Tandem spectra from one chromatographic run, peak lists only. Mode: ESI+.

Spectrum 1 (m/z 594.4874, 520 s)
strong (>30%): 594.4870
weak (<5%): 592.5049 533.2495 592.6765 312.3166 311.2836 591.4859 172.1134 340.3469 283.2518 123.0896 177.0696 461.2268 578.4956 591.5401 591.3672 592.6289 450.3704 211.0764 592.3540 335.2801 177.1452 153.0801 547.2786 576.4768 121.0732 187.1260 147.0993

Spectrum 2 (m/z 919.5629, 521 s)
strong (>30%): 919.5644 591.2588
medium (5-30%): 592.2617 578.2881 622.2798 677.2975 901.5532 563.2617 902.5601 506.2636 678.3026 579.2902 535.2335 536.2422 477.2591 531.2376 518.2308 903.5572 659.2914 609.2649 476.2539 503.2412 535.2641 593.2692 491.2455 604.2703 564.2700
weak (<5%): 623.2829

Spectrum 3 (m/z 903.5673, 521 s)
strong (>30%): 903.5687 520.2452 886.5622 606.2823 885.5562
medium (5-30%): 575.2635 521.2463 607.2847 887.5683 519.2361 492.2485 901.5468 460.2217 661.3049 576.2628 548.2751 591.2569 825.5374 635.2822 592.2646 593.2749
weak (<5%): 505.2270 594.2769 547.2684 826.5384 533.2482 853.5298 888.5693

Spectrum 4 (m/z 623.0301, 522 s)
strong (>30%): 623.0303 540.0032
medium (5-30%): 477.9864 558.0149 393.9658 455.9840 475.9892 331.9438 413.9726 541.0081 620.5069 415.9677 621.5056 351.9522 440.3824 289.9314 391.9673 329.9515 457.9857
weak (<5%): 559.0160 619.5346 416.9502 621.4106 311.9388 333.9381 125.9661

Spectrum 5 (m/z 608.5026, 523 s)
strong (>30%): 608.5035
weak (<5%): 606.5074 605.5250 547.2679 606.4342 588.4083 605.4751 605.4223 296.3185 137.1085 605.3892 591.4948 149.1109 549.2562 576.4691 209.0592 422.3792 591.2512 186.1332 352.3821 109.0740 351.1733

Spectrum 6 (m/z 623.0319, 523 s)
strong (>30%): 623.0317 540.0033 477.9854
medium (5-30%): 558.0171 393.9641 455.9814 415.9680 541.0111 413.9681 621.5291 289.9303 475.9893 331.9415 621.4998 620.4998 354.9307 353.9480 373.9521 620.4265 440.3841 309.9370 333.9431 619.4896
weak (<5%): 457.9764 621.4349 340.3483 411.9769 494.0056

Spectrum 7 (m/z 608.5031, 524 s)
strong (>30%): 608.5033
weak (<5%): 606.5020 547.2673 588.4027 605.4174 605.5234 186.1291 605.4931 236.1236 440.3889 109.0753 422.3666 121.0763 177.1421 133.0241 590.5795 296.3210 606.5644 173.1126 452.3843 352.3887 101.0458 154.0301 477.2339 576.4777 578.2558 365.1486 591.2543

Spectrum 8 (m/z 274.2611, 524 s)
strong (>30%): 274.2616
medium (5-30%): 256.2482 254.2346 88.0451 230.2312 212.2172 86.0315 102.0656 70.0328 230.1226 190.1018
weak (<5%): 255.2392 233.1160

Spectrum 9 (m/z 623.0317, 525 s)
strong (>30%): 623.0308 540.0016 477.9845
medium (5-30%): 558.0156 475.9913 393.9628 440.3860 413.9698 415.9677 331.9434 620.5287 455.9821 351.9492 541.0066 373.9572 291.9261 395.9658
weak (<5%): 621.5048 311.9346 311.2813 457.9743 340.3490 353.9473 620.4496 289.9373 267.9281 287.9370 274.9208

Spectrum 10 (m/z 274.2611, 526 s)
strong (>30%): 274.2608
medium (5-30%): 256.2485 254.2338 100.0458 102.0650 88.0458 212.2215 230.2301

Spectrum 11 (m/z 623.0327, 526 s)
strong (>30%): 623.0314 540.0059
medium (5-30%): 558.0126 477.9852 455.9841 393.9643 475.9897 415.9637 620.5240 621.4927 413.9777 440.3860 351.9464 541.0074 620.4330 373.9593 457.9837 331.9440 287.9368 416.9561 269.9252 476.9949 621.4383 125.9652
weak (<5%): 391.9674 311.2791 289.9331 559.0089

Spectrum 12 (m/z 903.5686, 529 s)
strong (>30%): 903.5674 520.2437 606.2839
medium (5-30%): 885.5580 661.3033 886.5628 575.2643 607.2870 521.2487 519.2361 662.3078 887.5690 576.2687 492.2485 515.2422 460.2216 548.2754 593.2751 635.2876 825.5362 591.2610
weak (<5%): 505.2195 547.2689 516.2454 493.2520 461.2262 608.2891 459.2139

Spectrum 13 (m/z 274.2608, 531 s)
strong (>30%): 274.2622
medium (5-30%): 256.2488 254.2337 88.0436 212.2173 230.1207 272.2504 149.0636

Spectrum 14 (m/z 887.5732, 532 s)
strong (>30%): 887.5721
weak (<5%): 827.5500 593.2751 575.2631 885.5557 591.2585 533.2504 592.2638 828.5498 576.2679 609.2718 594.2787 515.2448 855.5433 869.5704

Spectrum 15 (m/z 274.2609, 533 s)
strong (>30%): 274.2609
medium (5-30%): 256.2485 254.2320 88.0468 230.2299
weak (<5%): 106.0586

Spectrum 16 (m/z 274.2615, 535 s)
strong (>30%): 274.2608
medium (5-30%): 256.2529 106.0592 254.2337 88.0455 230.2299 212.2242
weak (<5%): 255.2419

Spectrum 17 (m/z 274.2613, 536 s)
strong (>30%): 274.2608
medium (5-30%): 256.2483 254.2340 106.0589 230.2330 100.0467 70.0326 212.2215 88.0466 257.2574 85.0698

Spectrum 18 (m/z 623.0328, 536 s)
strong (>30%): 623.0296 540.0039 477.9870
medium (5-30%): 558.0164 475.9911 455.9774 415.9656 351.9505 541.0068 393.9619 331.9422 413.9721 621.5127 287.9359 292.9131 353.9474 269.9230 457.9737 620.5420 311.2827 329.9428
weak (<5%): 311.9350 478.9778 125.9677 621.4116 620.4449 167.9816 349.9561

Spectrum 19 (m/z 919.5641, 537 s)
strong (>30%): 919.5637 503.2430 917.5489 504.2458
medium (5-30%): 591.2640 677.2963 592.2667 901.5486 607.2536 565.2444 832.5528 875.5706 902.5588 683.2902 899.5410 813.5333 537.2516 566.2502 857.5311 593.2685 678.3076 833.5607 815.5562
weak (<5%): 814.5325 903.5527 916.5734 873.5542 608.2633

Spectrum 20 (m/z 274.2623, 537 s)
strong (>30%): 274.2606
medium (5-30%): 254.2331 256.2489 106.0596 88.0453 212.2234 104.0447

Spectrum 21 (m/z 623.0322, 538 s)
strong (>30%): 623.0312 540.0050
medium (5-30%): 477.9872 558.0176 393.9635 475.9897 455.9839 413.9700 415.9672 351.9520 289.9319 291.9281 373.9547 541.0061
weak (<5%): 331.9377 125.9637 478.9890 621.5089 311.9338 620.4280 333.9398 290.9199 620.5972 354.9325 269.9201 329.9521 620.5015

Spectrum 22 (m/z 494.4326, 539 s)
strong (>30%): 494.4339
weak (<5%): 381.7911 230.2295 123.0166 81.0377 70.0323 492.4515 121.0771 309.1565 422.3751

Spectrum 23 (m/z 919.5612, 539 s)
strong (>30%): 919.5621 503.2413 917.5464
medium (5-30%): 504.2464 901.5466 607.2605 902.5535 832.5612 565.2440 608.2552 505.2446 593.2721 591.2612 903.5569 833.5599
weak (<5%): 537.2529 858.5277 900.5367 501.2191 916.5592 899.5380 521.2394 683.2767

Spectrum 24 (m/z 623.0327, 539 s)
strong (>30%): 540.0051 623.0328
medium (5-30%): 558.0158 477.9849 393.9646 413.9719 475.9888 455.9803 415.9711 541.0060 331.9458 457.9764 620.5046 287.9394 311.2832 351.9519 333.9427 291.9277 289.9322
weak (<5%): 109.0751 621.5214 289.9927 395.9588 332.9275 204.9568 373.9590 290.9142 621.4310

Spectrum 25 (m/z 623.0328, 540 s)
strong (>30%): 623.0321 540.0023 477.9865 558.0147
medium (5-30%): 455.9844 393.9649 475.9912 413.9718 331.9430 540.9987 621.5287 351.9539 620.4354 353.9482 457.9933 620.5044 333.9439 415.9701 311.2834 289.9306 391.9626
weak (<5%): 373.9537 309.9437 329.9505 621.4155 478.9889 232.9063 311.9342

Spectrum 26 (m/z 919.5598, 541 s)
strong (>30%): 917.5469 503.2386 919.5656 504.2457
medium (5-30%): 607.2537 537.2473 593.2742 902.5638 608.2548 565.2388 533.2551 900.5442 901.5483 857.5359 899.5375 505.2437 832.5551 683.2863 678.3079
weak (<5%): 594.2824 677.2964 874.5549 917.7195 916.1997 591.2615

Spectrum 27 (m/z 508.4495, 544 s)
strong (>30%): 508.4476
medium (5-30%): 256.2495 283.2514
weak (<5%): 505.3086 506.4764 490.4412 109.0741 437.1882 123.0928 177.0676 505.2697 506.3676 380.4172

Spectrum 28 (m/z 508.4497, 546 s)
strong (>30%): 508.4495
medium (5-30%): 256.2509
weak (<5%): 283.2542 506.4904 506.3213 154.1022 81.0390 506.4494 257.2537 351.1699 505.4342 505.3419

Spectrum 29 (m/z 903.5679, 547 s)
strong (>30%): 591.2598 901.5524 903.5665 575.2646 661.3040 592.2623 606.2829
medium (5-30%): 883.5413 520.2421 662.3084 576.2667 885.5545 884.5464 593.2731 547.2685 531.2367 607.2828 515.2397 886.5626 559.2366 519.2379 532.2403 521.2527 548.2740 823.5242 887.5685
weak (<5%): 503.2431 560.2377

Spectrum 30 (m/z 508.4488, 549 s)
strong (>30%): 508.4482
medium (5-30%): 256.2500 283.2544
weak (<5%): 506.4772 284.2604 161.1126 437.1887 95.0561 338.3037 133.0765 79.0236 102.0641 251.1112 97.0717

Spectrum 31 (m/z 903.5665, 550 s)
strong (>30%): 901.5510 591.2589 903.5653 592.2622 575.2637
medium (5-30%): 661.3016 606.2819 883.5380 576.2655 662.3066 884.5446 531.2415 547.2706 520.2431 607.2893 885.5582 593.2733 559.2317 886.5675 548.2749 851.5168 519.2372 515.2430
weak (<5%): 532.2443 533.2474 503.2444 823.5240 887.5671

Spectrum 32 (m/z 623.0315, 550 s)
strong (>30%): 623.0320 540.0046 477.9860
medium (5-30%): 558.0131 475.9908 393.9655 455.9815 415.9656 541.0068 413.9693 331.9445 351.9514 289.9317 457.9842 329.9491
weak (<5%): 287.9353 269.9235 125.9668 395.9644 559.0202

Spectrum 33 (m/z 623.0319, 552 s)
strong (>30%): 623.0309 540.0035
medium (5-30%): 477.9866 558.0145 475.9916 393.9639 455.9824 413.9709 415.9677 331.9431 541.0089 289.9322 329.9508 287.9363 351.9503
weak (<5%): 125.9672 457.9799

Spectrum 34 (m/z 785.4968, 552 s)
strong (>30%): 194.9848
medium (5-30%): 613.4813 767.4865 611.4649 595.4695 768.4880 614.4805 785.4901 184.0542 612.4670 783.4780 596.4727 195.9872
weak (<5%): 573.4888

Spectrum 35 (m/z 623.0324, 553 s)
strong (>30%): 540.0049 623.0314 477.9848 558.0151
medium (5-30%): 475.9889 393.9636 455.9832 413.9709 415.9657 331.9449 351.9528 541.0060 457.9815 289.9329
weak (<5%): 329.9485 269.9215 287.9383 352.9358 395.9606 373.9604

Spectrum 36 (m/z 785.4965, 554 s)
strong (>30%): 194.9846
medium (5-30%): 613.4802 611.4647 595.4698 767.4828 184.0549 785.4962 768.4938 573.4868 614.4849 783.4819 612.4684 596.4723
weak (<5%): 769.4910

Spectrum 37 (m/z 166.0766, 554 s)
strong (>30%): 124.0619
medium (5-30%): 83.0307 107.0316 125.0617 148.0652 123.0671

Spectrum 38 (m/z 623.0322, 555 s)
strong (>30%): 623.0313 540.0040
medium (5-30%): 477.9847 558.0160 475.9909 393.9642 455.9813 415.9668 413.9710 541.0049 331.9471 351.9531 457.9798
weak (<5%): 289.9328 353.9469 478.9896 269.9234

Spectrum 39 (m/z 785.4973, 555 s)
strong (>30%): 194.9846
medium (5-30%): 613.4805 611.4642 767.4873 595.4701 184.0540 768.4890 785.4946 614.4827 612.4672 783.4840 596.4726 573.4872

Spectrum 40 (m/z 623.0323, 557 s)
strong (>30%): 623.0315 540.0045 477.9855 558.0154
medium (5-30%): 393.9636 455.9838 475.9907 415.9675 413.9718 331.9445 541.0046 351.9523 289.9301 457.9819
weak (<5%): 478.9875 559.0172 416.9545 352.9392

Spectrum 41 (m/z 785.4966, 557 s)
strong (>30%): 194.9848 611.4641
medium (5-30%): 613.4827 767.4913 184.0534 612.4670 595.4693 783.4822 768.4916 573.4861 614.4824 596.4739 785.4925
weak (<5%): 615.4896

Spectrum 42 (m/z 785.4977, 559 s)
strong (>30%): 194.9846 611.4651
medium (5-30%): 613.4806 612.4653 184.0543 767.4869 783.4800 595.4685 768.4866 614.4910 785.5024 596.4762 573.4895 216.9054
weak (<5%): 195.9882

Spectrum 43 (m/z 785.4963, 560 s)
strong (>30%): 194.9847 611.4651
medium (5-30%): 612.4709 613.4775 184.0533 595.4667 783.4836 785.4915 767.4852 768.4905 614.4847 359.2494 615.4891 487.2424
weak (<5%): 573.4792 596.4778

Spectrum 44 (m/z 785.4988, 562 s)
strong (>30%): 194.9840 611.4650 184.0540
medium (5-30%): 612.4680 783.4791 613.4855 785.4974 767.4844 595.4753 573.4752 226.9377 768.4927 359.2466
weak (<5%): 614.4854 158.9438

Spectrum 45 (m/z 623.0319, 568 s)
strong (>30%): 623.0312 540.0039 477.9853 558.0148
medium (5-30%): 475.9899 393.9631 455.9831 413.9713 415.9659 331.9444 541.0071 289.9302 351.9525 373.9579 457.9785
weak (<5%): 353.9480 269.9258 395.9608 311.9365 329.9480 287.9355

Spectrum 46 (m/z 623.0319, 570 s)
strong (>30%): 623.0316 540.0035 477.9861 558.0149
medium (5-30%): 475.9901 393.9635 455.9838 415.9657 413.9704 331.9446 541.0071 351.9518 289.9332 457.9795
weak (<5%): 353.9477 290.9156 395.9611 269.9235 291.9280 478.9875 311.9392 329.9495 373.9559

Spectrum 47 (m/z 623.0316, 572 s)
strong (>30%): 623.0321 540.0038 477.9861
medium (5-30%): 558.0143 393.9639 455.9830 475.9892 415.9664 413.9708 331.9437 541.0076 351.9507 457.9802 289.9308
weak (<5%): 353.9468 269.9248 287.9361 290.9144 373.9575

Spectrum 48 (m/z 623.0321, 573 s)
strong (>30%): 623.0316 540.0045 477.9855
medium (5-30%): 558.0161 475.9913 393.9636 455.9835 415.9667 413.9697 541.0081 331.9449 351.9512 289.9324 457.9784
weak (<5%): 333.9397 353.9455 291.9270

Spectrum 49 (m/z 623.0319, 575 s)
strong (>30%): 623.0321 540.0037 558.0148 477.9857
medium (5-30%): 475.9901 393.9648 455.9821 413.9716 415.9669 331.9441 541.0056 351.9506 289.9321 269.9250 457.9779
weak (<5%): 395.9604 478.9864 373.9559 353.9484

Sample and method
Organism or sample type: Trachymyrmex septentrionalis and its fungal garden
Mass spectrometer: impact HD
This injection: extract: dichloromethane:methanol 2:1; latitude and longitude as deposited: 39.87 N, 74.53 W; material: fungus garden
Data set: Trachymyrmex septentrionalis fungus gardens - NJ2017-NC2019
